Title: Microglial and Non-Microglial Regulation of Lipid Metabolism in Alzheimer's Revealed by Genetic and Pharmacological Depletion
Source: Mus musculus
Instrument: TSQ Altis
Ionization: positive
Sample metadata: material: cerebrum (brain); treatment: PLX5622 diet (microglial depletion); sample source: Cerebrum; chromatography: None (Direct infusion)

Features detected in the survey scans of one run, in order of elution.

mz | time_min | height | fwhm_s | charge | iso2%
689.9 | 6.25 | 1.5e5 | 5 | - | -
910.0 | 6.27 | 2.5e5 | 18 | - | -
974.0 | 6.27 | 2.4e5 | 10 | - | -
942.0 | 6.27 | 2.0e5 | 10 | - | -
628.1 | 6.27 | 2.0e5 | 9 | - | -
666.0 | 6.27 | 1.9e5 | 18 | - | -
893.7 | 6.28 | 2.7e5 | 9 | - | -
996.2 | 6.28 | 2.4e5 | 5 | - | -
966.7 | 6.28 | 2.1e5 | 5 | - | -
982.2 | 6.29 | 2.6e5 | 26 | - | -
917.3 | 6.31 | 2.8e5 | 18 | - | -
610.8 | 6.31 | 1.8e5 | 19 | - | -
922.7 | 6.32 | 2.7e5 | 26 | - | -
904.2 | 6.32 | 2.7e5 | 12 | - | -
960.3 | 6.32 | 2.7e5 | 22 | - | -
963.2 | 6.32 | 2.3e5 | 10 | - | -
976.0 | 6.32 | 2.1e5 | 10 | - | -
934.0 | 6.33 | 2.5e5 | 8 | 1 | -
642.9 | 6.33 | 1.6e5 | 7 | - | -
872.9 | 6.35 | 2.6e5 | 14 | - | -
994.8 | 6.35 | 2.5e5 | 31 | - | -
964.4 | 6.35 | 2.4e5 | 20 | - | -
727.9 | 6.35 | 2.3e5 | 5 | - | -
918.7 | 6.36 | 2.7e5 | 36 | - | -
990.5 | 6.36 | 2.6e5 | 5 | - | -
983.1 | 6.36 | 2.5e5 | 9 | - | -
981.9 | 6.36 | 2.4e5 | 10 | - | -
643.3 | 6.36 | 2.3e5 | 18 | - | -
685.1 | 6.36 | 1.8e5 | 14 | - | -
616.3 | 6.36 | 1.8e5 | 10 | - | -
950.6 | 6.37 | 2.7e5 | 20 | - | -
954.3 | 6.37 | 2.6e5 | 12 | - | -
627.0 | 6.37 | 2.1e5 | 36 | - | -
927.0 | 6.39 | 2.8e5 | 20 | - | -
921.0 | 6.39 | 2.6e5 | 13 | - | -
953.3 | 6.39 | 2.6e5 | 10 | - | -
661.1 | 6.39 | 2.4e5 | 20 | - | -
659.2 | 6.39 | 2.3e5 | 26 | - | -
995.8 | 6.39 | 2.3e5 | 4 | - | -
940.2 | 6.39 | 2.2e5 | 13 | - | -
620.5 | 6.39 | 2.2e5 | 58 | - | -
656.0 | 6.39 | 2.1e5 | 18 | - | -
657.7 | 6.39 | 2.1e5 | 29 | - | -
909.1 | 6.40 | 2.5e5 | 11 | - | -
959.3 | 6.40 | 2.5e5 | 22 | - | -
667.8 | 6.40 | 2.3e5 | 9 | - | -
942.0 | 6.40 | 2.1e5 | 8 | - | -
991.2 | 6.40 | 2.1e5 | 15 | 1 | -
643.8 | 6.40 | 1.8e5 | 19 | - | -
608.3 | 6.40 | 1.6e5 | 16 | - | -
870.0 | 6.41 | 2.7e5 | 6 | - | -
992.9 | 6.41 | 2.7e5 | 33 | - | -
983.5 | 6.41 | 2.5e5 | 34 | - | -
613.3 | 6.41 | 2.3e5 | 33 | - | -
644.7 | 6.41 | 1.9e5 | 7 | - | -
984.3 | 6.43 | 2.7e5 | 29 | 1 | -
926.1 | 6.43 | 2.5e5 | 33 | - | -
678.4 | 6.43 | 2.2e5 | 10 | - | -
961.2 | 6.44 | 2.8e5 | 31 | - | -
977.6 | 6.44 | 2.7e5 | 44 | - | -
975.0 | 6.44 | 2.4e5 | 11 | - | -
905.9 | 6.44 | 2.3e5 | 17 | - | -
664.2 | 6.44 | 1.8e5 | 21 | - | -
953.7 | 6.45 | 2.6e5 | 22 | - | -
964.9 | 6.45 | 2.6e5 | 51 | - | -
963.2 | 6.45 | 1.9e5 | 6 | - | -
886.2 | 6.45 | 1.8e5 | 6 | - | -
884.1 | 6.47 | 2.8e5 | 8 | - | -
611.3 | 6.47 | 2.7e5 | 77 | - | -
637.0 | 6.47 | 2.4e5 | 7 | - | -
642.4 | 6.47 | 1.7e5 | 24 | - | -
608.7 | 6.47 | 1.4e5 | 10 | - | -
665.6 | 6.48 | 2.2e5 | 24 | - | -
686.1 | 6.48 | 2.0e5 | 10 | - | -
970.2 | 6.49 | 2.7e5 | 22 | - | -
647.7 | 6.49 | 2.1e5 | 16 | - | -
656.1 | 6.49 | 1.6e5 | 7 | - | -
967.7 | 6.51 | 2.7e5 | 51 | - | -
998.7 | 6.51 | 2.5e5 | 35 | - | -
624.2 | 6.51 | 1.9e5 | 6 | - | -
908.6 | 6.52 | 2.7e5 | 15 | - | -
602.9 | 6.52 | 2.6e5 | 18 | - | -
919.8 | 6.52 | 2.5e5 | 35 | - | -
956.7 | 6.52 | 2.5e5 | 22 | - | -
635.6 | 6.52 | 2.1e5 | 11 | - | -
965.9 | 6.53 | 2.8e5 | 7 | - | -
618.5 | 6.53 | 2.5e5 | 158 | - | -
703.1 | 6.53 | 2.2e5 | 6 | - | -
685.5 | 6.53 | 2.2e5 | 21 | - | -
714.0 | 6.55 | 2.8e5 | 6 | - | -
917.9 | 6.55 | 2.6e5 | 15 | - | -
619.1 | 6.56 | 2.7e5 | 26 | - | -
926.6 | 6.56 | 2.7e5 | 189 | - | -
887.2 | 6.56 | 2.4e5 | 18 | - | -
931.5 | 6.56 | 2.1e5 | 10 | - | -
975.4 | 6.57 | 2.4e5 | 152 | - | -
980.8 | 6.57 | 2.4e5 | 11 | - | -
933.9 | 6.57 | 2.4e5 | 13 | - | -
614.3 | 6.57 | 2.1e5 | 9 | - | -
611.7 | 6.57 | 2.1e5 | 18 | - | -
634.9 | 6.57 | 2.1e5 | 9 | - | -
644.3 | 6.57 | 2.0e5 | 13 | - | -
628.8 | 6.57 | 1.9e5 | 14 | - | -
649.1 | 6.59 | 2.3e5 | 12 | - | -
660.7 | 6.59 | 2.1e5 | 24 | - | -
609.8 | 6.59 | 1.7e5 | 23 | - | -
996.7 | 6.60 | 2.5e5 | 12 | - | -
918.3 | 6.60 | 2.4e5 | 22 | - | -
955.6 | 6.61 | 2.5e5 | 46 | - | -
981.9 | 6.61 | 2.5e5 | 9 | - | -
665.2 | 6.61 | 1.8e5 | 12 | - | -
924.1 | 6.63 | 2.7e5 | 30 | - | -
621.0 | 6.63 | 2.7e5 | 8 | - | -
649.6 | 6.63 | 2.2e5 | 165 | - | -
641.5 | 6.63 | 2.1e5 | 26 | - | -
650.5 | 6.63 | 2.1e5 | 33 | - | -
606.9 | 6.63 | 2.0e5 | 12 | - | -
670.8 | 6.63 | 1.7e5 | 7 | - | -
618.1 | 6.64 | 2.0e5 | 6 | - | -
610.5 | 6.64 | 1.9e5 | 19 | - | -
937.3 | 6.65 | 2.7e5 | 18 | - | -
987.8 | 6.65 | 2.7e5 | 61 | - | -
602.4 | 6.65 | 2.7e5 | 169 | - | -
888.3 | 6.65 | 2.6e5 | 9 | - | -
953.8 | 6.65 | 2.6e5 | 161 | - | -
657.0 | 6.65 | 2.2e5 | 47 | - | -
614.6 | 6.65 | 2.0e5 | 19 | - | -
643.4 | 6.67 | 2.1e5 | 17 | - | -
903.6 | 6.68 | 2.8e5 | 5 | - | -
923.3 | 6.68 | 2.6e5 | 6 | - | -
627.2 | 6.68 | 2.5e5 | 160 | - | -
609.3 | 6.68 | 2.3e5 | 46 | - | -
938.6 | 6.69 | 2.7e5 | 47 | - | -
964.0 | 6.69 | 2.6e5 | 25 | - | -
668.0 | 6.69 | 2.4e5 | 11 | - | -
672.3 | 6.69 | 1.8e5 | 11 | - | -
974.8 | 6.71 | 2.7e5 | 25 | 1 | -
933.5 | 6.71 | 2.7e5 | 213 | - | -
602.9 | 6.71 | 2.3e5 | 8 | - | -
676.9 | 6.71 | 2.1e5 | 14 | - | -
636.8 | 6.71 | 2.0e5 | 11 | - | -
641.9 | 6.71 | 1.8e5 | 10 | - | -
610.2 | 6.71 | 1.7e5 | 17 | - | -
906.1 | 6.72 | 2.8e5 | 10 | 1 | -
621.0 | 6.73 | 2.5e5 | 3 | - | -
952.4 | 6.73 | 2.4e5 | 6 | - | -
634.5 | 6.73 | 2.2e5 | 34 | - | -
686.2 | 6.73 | 1.8e5 | 11 | - | -
903.8 | 6.75 | 2.7e5 | 11 | - | -
883.4 | 6.75 | 2.6e5 | 34 | - | -
871.1 | 6.75 | 2.1e5 | 5 | - | -
613.8 | 6.75 | 2.1e5 | 24 | - | -
664.8 | 6.75 | 1.9e5 | 10 | - | -
911.2 | 6.76 | 2.7e5 | 10 | - | -
647.0 | 6.76 | 2.6e5 | 14 | - | -
617.2 | 6.76 | 2.4e5 | 15 | - | -
972.0 | 6.76 | 2.1e5 | 9 | - | -
987.1 | 6.77 | 2.8e5 | 6 | - | -
982.3 | 6.77 | 2.7e5 | 17 | - | -
716.2 | 6.77 | 2.2e5 | 6 | - | -
636.4 | 6.77 | 2.1e5 | 30 | - | -
626.6 | 6.77 | 1.8e5 | 16 | - | -
678.6 | 6.79 | 2.3e5 | 156 | - | -
715.0 | 6.79 | 1.9e5 | 7 | - | -
650.0 | 6.79 | 1.7e5 | 10 | - | -
887.2 | 6.80 | 2.8e5 | 6 | - | -
917.5 | 6.80 | 2.6e5 | 22 | - | -
657.4 | 6.80 | 2.4e5 | 153 | - | -
986.3 | 6.80 | 2.4e5 | 10 | - | -
641.1 | 6.80 | 2.2e5 | 29 | - | -
640.4 | 6.80 | 2.2e5 | 143 | - | -
639.7 | 6.80 | 1.6e5 | 17 | - | -
644.3 | 6.80 | 1.5e5 | 15 | - | -
685.5 | 6.81 | 2.5e5 | 153 | - | -
619.4 | 6.81 | 2.4e5 | 167 | - | -
977.1 | 6.83 | 2.7e5 | 34 | - | -
979.3 | 6.83 | 2.6e5 | 24 | - | -
633.0 | 6.83 | 2.5e5 | 6 | - | -
956.8 | 6.83 | 2.4e5 | 11 | - | -
661.5 | 6.84 | 2.7e5 | 85 | - | -
950.6 | 6.84 | 2.7e5 | 328 | - | -
952.8 | 6.84 | 2.6e5 | 142 | - | -
993.7 | 6.84 | 2.6e5 | 168 | - | -
996.9 | 6.84 | 2.4e5 | 14 | - | -
630.1 | 6.84 | 2.3e5 | 8 | - | -
609.3 | 6.84 | 2.1e5 | 12 | - | -
638.2 | 6.84 | 2.0e5 | 12 | - | -
666.1 | 6.84 | 1.8e5 | 7 | - | -
607.7 | 6.84 | 1.5e5 | 12 | - | -
637.7 | 6.84 | 1.5e5 | 10 | - | -
636.7 | 6.84 | 1.2e5 | 5 | - | -
964.4 | 6.85 | 2.7e5 | 11 | - | -
867.2 | 6.85 | 2.7e5 | 17 | - | -
971.5 | 6.85 | 2.3e5 | 13 | - | -
606.4 | 6.85 | 2.1e5 | 155 | - | -
658.1 | 6.85 | 1.9e5 | 10 | - | -
685.0 | 6.85 | 1.9e5 | 11 | - | -
642.6 | 6.85 | 1.7e5 | 12 | - | -
608.3 | 6.85 | 1.7e5 | 25 | - | -
932.8 | 6.87 | 2.8e5 | 26 | 1 | -
